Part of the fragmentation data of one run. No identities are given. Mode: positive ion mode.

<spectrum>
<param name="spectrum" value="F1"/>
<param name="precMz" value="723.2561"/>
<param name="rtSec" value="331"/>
<mass_to_charge>80.0540 95.0468 118.0944 133.0892 143.0901 144.0779 155.0993 177.1111 184.9976 185.0829 197.0167 215.0326 235.0820 244.1004 247.2032 259.0940 282.0768 300.2326 302.1747 325.2117 362.1459 365.1311 366.1299 378.2543 380.9702 381.1127 382.1133 383.7850 468.2724 533.2989 536.6237 539.1185 539.2856 551.6755 677.3766 701.3913</mass_to_charge>
<height>12 10 11 12 10 15 19 19 10 11 16 11 10 10 13 9 12 11 10 10 20 66 10 12 12 100 17 10 10 9 10 11 13 9 12 11</height>
</spectrum>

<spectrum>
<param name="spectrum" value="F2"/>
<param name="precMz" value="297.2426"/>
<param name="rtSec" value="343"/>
<mass_to_charge>81.0742 91.0578 95.0847 105.0704 109.0993 116.9644 121.1042 123.1126 127.1168 131.0891 135.1193 148.8997 151.1543 153.1270 163.1452 167.1371 169.1226 171.0226 173.1319 175.1493 182.0872 187.1518 196.9593 197.0130 207.0563 209.1544 211.0621 221.0625 224.0152 238.9850 239.1981 243.2143 249.9810 266.9753 279.2256 297.2409</mass_to_charge>
<height>17 9 21 13 29 18 9 11 17 14 13 14 24 12 15 13 32 14 9 13 10 10 10 14 13 20 10 13 9 13 12 13 16 18 17 100</height>
</spectrum>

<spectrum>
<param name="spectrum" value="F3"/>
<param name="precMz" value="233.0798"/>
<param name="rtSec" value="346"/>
<mass_to_charge>77.0349 80.9466 98.9854 105.0321 146.9975 149.9331 153.1037 169.0774 175.0411 180.8971 192.1419 197.0410 207.0510 220.9686 230.0871 233.0801</mass_to_charge>
<height>13 8 11 18 6 6 10 11 14 10 12 12 12 8 8 100</height>
</spectrum>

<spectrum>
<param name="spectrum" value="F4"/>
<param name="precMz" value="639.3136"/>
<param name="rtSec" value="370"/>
<mass_to_charge>84.0885 85.0997 89.0594 90.0631 91.0779 127.1472 133.0642 133.0856 169.1072 175.1037 177.1109 183.1945 183.2142 315.2928 325.1993 325.2481 326.2058 327.2037 333.2960 337.1054 338.1129 636.4096 636.4654</mass_to_charge>
<height>2 7 15 4 2 6 2 9 2 2 10 2 3 3 100 2 14 2 2 83 12 6 3</height>
</spectrum>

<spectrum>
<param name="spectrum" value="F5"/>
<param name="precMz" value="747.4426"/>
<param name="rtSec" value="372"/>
<mass_to_charge>89.0594 133.0856 179.0701 259.0342 277.0511 315.1009 333.1107 371.1661 389.1725 445.2342 446.2402</mass_to_charge>
<height>6 7 6 5 3 11 8 3 14 100 15</height>
</spectrum>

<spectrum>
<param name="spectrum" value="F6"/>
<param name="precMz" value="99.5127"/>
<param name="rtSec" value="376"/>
<mass_to_charge>87.0053 87.0897 88.0028 88.0228 89.0029 90.9605 93.0030 96.0044 97.0090 97.0314 98.0086</mass_to_charge>
<height>36 6 23 33 10 8 9 7 100 7 16</height>
</spectrum>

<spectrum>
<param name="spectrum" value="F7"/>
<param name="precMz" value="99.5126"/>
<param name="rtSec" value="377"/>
<mass_to_charge>79.0200 82.0635 87.0059 88.0035 89.0018 96.0133 97.0098 98.0079</mass_to_charge>
<height>20 19 49 37 25 26 100 46</height>
</spectrum>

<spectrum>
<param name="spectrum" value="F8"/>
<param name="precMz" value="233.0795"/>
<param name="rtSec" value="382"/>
<mass_to_charge>116.9709 119.9701 133.9263 160.0924 160.9918 164.9678 165.0056 187.9573 206.9655 210.9253 212.9535 216.1630 222.9388 233.0796</mass_to_charge>
<height>24 6 12 10 10 6 10 6 11 15 12 16 18 100</height>
</spectrum>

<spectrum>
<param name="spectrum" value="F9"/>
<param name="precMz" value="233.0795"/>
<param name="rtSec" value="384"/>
<mass_to_charge>86.0048 105.0357 107.0845 113.9408 121.0991 146.9976 151.9378 157.0184 159.0897 161.1332 166.0151 201.0989 209.9627 220.1014 221.1482 233.0803</mass_to_charge>
<height>6 6 7 7 4 4 4 6 4 6 6 11 8 8 6 100</height>
</spectrum>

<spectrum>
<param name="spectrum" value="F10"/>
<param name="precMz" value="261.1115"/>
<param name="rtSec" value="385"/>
<mass_to_charge>105.0294 115.9681 123.0455 132.1006 164.9864 236.0197 239.8924 247.0202 259.1858 261.1086</mass_to_charge>
<height>3 14 13 4 4 7 8 15 12 100</height>
</spectrum>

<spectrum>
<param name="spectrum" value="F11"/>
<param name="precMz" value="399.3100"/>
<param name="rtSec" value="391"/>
<mass_to_charge>79.0211 116.9847 123.1204 131.0025 147.1178 160.9905 163.9211 167.9378 169.0943 181.9281 183.2228 201.0123 215.1056 246.0053 262.1472 267.1197 298.0940 298.3465 335.1744 337.1034 338.1213 379.3187 380.3178 396.3820 397.2472 397.3671 399.3104</mass_to_charge>
<height>4 3 4 4 4 2 3 2 5 2 2 2 4 3 3 4 3 3 3 6 3 2 3 2 3 7 100</height>
</spectrum>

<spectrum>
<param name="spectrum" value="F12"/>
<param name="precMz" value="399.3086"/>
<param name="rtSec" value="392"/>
<mass_to_charge>87.0460 108.9579 137.0557 150.0624 160.9716 161.0925 163.0631 166.1253 169.0892 185.0395 188.0744 197.0790 200.9187 203.1871 207.9607 211.0687 218.2037 229.9254 257.0758 258.9602 265.0478 267.0603 269.0945 269.8021 307.0752 326.9907 331.2929 333.3186 337.1118 337.8641 339.1115 359.3342 379.1520 397.1952 397.3675 399.3121</mass_to_charge>
<height>10 9 5 9 6 6 8 6 7 6 7 7 9 5 9 8 8 8 6 9 8 9 7 4 5 7 6 9 6 5 5 5 6 5 6 100</height>
</spectrum>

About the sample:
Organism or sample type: Homo sapiens
MS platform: maXis
Study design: Longitudinal fecal metabolomics of human infant stool samples collected at about months of age. The design is observational, with sample groups such as delivery mode (C-section or vaginal) and recent antibiotic use.
Sample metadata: material: stool; extract: 90% EtOH; treatment: antibiotic use within <1 week; clinical group: vaginal birth
Dataset: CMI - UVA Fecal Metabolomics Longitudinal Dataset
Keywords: CMI, GNPS, Fecal, Metabolomics
